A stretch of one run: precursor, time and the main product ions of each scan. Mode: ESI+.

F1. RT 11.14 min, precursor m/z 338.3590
mz,rel_int
321.316,9999
303.305,7942
97.102,4737
83.086,3756
135.118,3220
111.117,3207
149.133,2655
95.086,2607
322.319,2562
114.092,2498
109.102,2401
128.108,2139
81.070,2124
121.102,2106
304.308,1909
163.149,1867
69.070,1821
123.117,1697

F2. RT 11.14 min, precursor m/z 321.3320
mz,rel_int
303.305,9999
284.294,5624
97.102,4969
95.086,4946
83.087,4884
281.051,4641
109.102,3412
81.070,3235
111.116,3193
135.118,2949
123.119,2593
304.307,2593
121.102,2019
149.133,1816
69.070,1690
137.133,1520
282.048,1307
125.133,1064

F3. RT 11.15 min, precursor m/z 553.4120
mz,rel_int
313.181,9999
314.183,1818
263.197,737
315.180,536
385.176,263

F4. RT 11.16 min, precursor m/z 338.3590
mz,rel_int
321.316,9999
303.305,8357
97.102,4900
83.086,4013
111.117,3407
135.118,3200
149.133,2647
95.086,2607
109.102,2603
322.320,2415
114.092,2348
304.309,2252
121.102,2118
128.108,2106
81.070,1964
123.118,1829
163.149,1806
125.133,1548

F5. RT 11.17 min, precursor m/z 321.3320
mz,rel_int
284.296,9999
281.052,8912
303.303,5408
95.086,3260
282.052,3074
109.103,2821
97.102,2679
83.086,2270
81.070,2207
111.117,2192
304.311,1683
135.118,1496
283.049,1484
121.103,1408
71.085,1278
125.134,1184
69.071,1164
123.117,1095

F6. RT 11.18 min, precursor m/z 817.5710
mz,rel_int
355.071,9999
357.069,8210
356.072,7901
281.051,5170
221.085,4069
283.051,2882
358.071,2330
282.051,2070
222.086,1660
341.019,1341
223.082,1196
311.295,1165
417.035,1086
359.071,1003
431.083,885
416.037,850
342.017,829
147.068,750

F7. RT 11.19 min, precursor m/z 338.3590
mz,rel_int
321.316,9999
303.305,8775
97.101,5776
83.086,4623
111.117,4027
256.264,3329
135.118,3080
95.086,2881
149.134,2798
114.093,2615
322.318,2539
81.070,2521
109.101,2421
128.108,2294
121.102,2248
163.149,2054
125.133,1871
100.077,1861

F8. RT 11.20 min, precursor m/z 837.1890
mz,rel_int
837.196,9999
678.602,801
357.069,732
660.591,565
355.070,441
356.072,332
359.066,322
835.583,273
358.068,236
393.294,233
751.476,229
281.051,224
283.050,190
221.086,164
282.052,151
469.333,140
449.364,124
613.468,113

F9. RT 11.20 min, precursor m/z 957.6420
mz,rel_int
955.593,9999
615.499,9661
616.499,4657
569.381,3881
789.508,3029

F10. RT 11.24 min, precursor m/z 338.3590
mz,rel_int
321.316,9999
303.305,7319
97.102,5033
256.264,4125
83.086,3802
135.118,3353
111.118,2842
322.318,2837
95.086,2640
114.092,2516
109.101,2438
149.133,2405
304.308,2332
121.101,2155
123.118,2065
128.109,1972
69.070,1897
81.070,1851

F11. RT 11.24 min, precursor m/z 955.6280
mz,rel_int
615.501,9999
616.503,4916

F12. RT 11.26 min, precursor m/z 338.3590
mz,rel_int
321.315,9999
303.305,8358
97.101,5013
83.086,3832
256.264,3803
135.117,3636
95.086,3316
111.117,3220
149.133,3209
322.318,2913
114.092,2468
163.149,2209
121.101,2178
81.071,2177
128.107,2018
109.101,1934
304.308,1837
123.117,1782

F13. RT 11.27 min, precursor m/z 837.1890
mz,rel_int
837.196,9999
678.601,1082
660.594,698
355.071,578
357.067,533
835.570,523
356.068,328
358.066,309
359.063,224
281.051,216
283.048,170
221.084,166
282.052,144
431.089,139
393.305,138
449.366,126
613.481,111
835.527,98

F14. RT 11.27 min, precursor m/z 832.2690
mz,rel_int
355.070,9999
356.071,3264
281.052,3139
221.085,2429
357.070,1787
429.087,1571
503.107,1420
282.052,920
415.036,809
504.108,779
295.103,689
430.089,600
341.020,581
283.051,476
222.087,471
431.088,464
577.125,451
505.107,421

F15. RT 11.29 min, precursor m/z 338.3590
mz,rel_int
321.316,9999
303.305,9734
97.102,6157
256.264,5344
83.086,4705
135.117,4021
111.118,3742
149.133,3615
322.318,3394
95.086,3285
109.101,3005
304.309,2713
121.102,2659
114.091,2582
81.071,2192
128.108,2180
123.118,1939
163.148,1850

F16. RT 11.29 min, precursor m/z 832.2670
mz,rel_int
355.071,9999
356.071,3503
281.051,3401
221.084,2561
357.070,1916
429.089,1560
503.107,1299
282.052,817
415.036,746
504.109,696
430.088,655
295.103,653
341.019,612
577.127,516
222.085,505
431.087,472
283.049,465
505.106,464

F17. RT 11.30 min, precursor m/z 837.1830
mz,rel_int
837.195,9999
678.602,1277
660.589,840
357.067,720
835.562,512
355.071,501
358.070,341
359.064,317
356.074,259
281.050,221
221.085,195
223.082,171
283.050,164
642.578,131
449.364,120
282.053,110
311.290,91
611.464,83

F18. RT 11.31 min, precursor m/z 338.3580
mz,rel_int
321.315,9999
256.263,8941
303.305,7130
97.102,5036
83.086,4380
111.118,3209
95.086,2822
135.117,2801
109.102,2620
128.108,2238
149.134,2220
322.318,2214
304.308,1971
81.071,1934
163.149,1860
69.070,1846
114.091,1830
125.133,1599

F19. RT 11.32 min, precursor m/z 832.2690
mz,rel_int
355.070,9999
281.051,3508
356.071,3349
221.084,2632
357.068,2037
429.088,1648
503.106,1368
282.051,936
295.104,861
415.036,785
504.108,742
430.091,717
222.085,633
577.129,632
341.018,602
283.050,499
505.106,413
431.087,411

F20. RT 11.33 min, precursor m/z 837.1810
mz,rel_int
678.604,9999
660.594,6153
357.069,3576
355.070,2609
356.073,2502
358.067,1963
835.560,1577
835.602,1130
359.067,1109
283.048,999
221.082,959
281.048,827
431.082,737
282.050,655
506.107,607
281.060,598
507.112,588
505.107,580

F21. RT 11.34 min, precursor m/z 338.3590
mz,rel_int
256.262,9999
321.315,8221
303.305,5264
97.102,4944
83.086,3608
111.117,2946
135.116,2864
128.108,2395
322.316,2291
149.133,2080
109.102,1897
69.070,1813
95.086,1810
163.149,1575
81.070,1537
114.092,1506
121.101,1481
304.312,1471

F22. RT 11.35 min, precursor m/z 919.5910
mz,rel_int
591.261,9999
592.263,4509
677.297,2714
901.546,1263
678.301,1215
593.270,1002
902.552,730
885.548,660
887.535,467
641.257,426
903.555,382
837.190,362
531.243,310
641.286,309
576.271,286
886.558,275
676.290,270
838.190,269

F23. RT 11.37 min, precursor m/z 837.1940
mz,rel_int
837.195,9999
678.603,897
357.067,555
355.070,428
660.594,415
358.066,406
356.070,306
281.051,235
835.571,231
359.066,182
223.083,175
221.081,169
283.055,141
514.544,133
611.460,133
642.577,114
222.086,113
835.622,108

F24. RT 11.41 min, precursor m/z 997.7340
mz,rel_int
997.701,9999
997.793,263
997.605,115

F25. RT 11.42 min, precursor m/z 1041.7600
mz,rel_int
1041.726,9999
1041.821,293
1041.630,88

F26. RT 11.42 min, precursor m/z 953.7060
mz,rel_int
953.674,9999
953.764,283
953.578,166

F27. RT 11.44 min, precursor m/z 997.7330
mz,rel_int
997.700,9999
997.796,265
997.599,123

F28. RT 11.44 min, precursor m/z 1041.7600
mz,rel_int
1041.727,9999
1041.823,293
1041.630,100

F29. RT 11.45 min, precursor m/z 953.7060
mz,rel_int
953.674,9999
953.770,270
953.583,110
953.543,63

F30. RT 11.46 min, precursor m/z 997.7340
mz,rel_int
997.699,9999
997.798,204
997.596,87

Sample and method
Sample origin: Camellia sinensis
Material: green tea
Title: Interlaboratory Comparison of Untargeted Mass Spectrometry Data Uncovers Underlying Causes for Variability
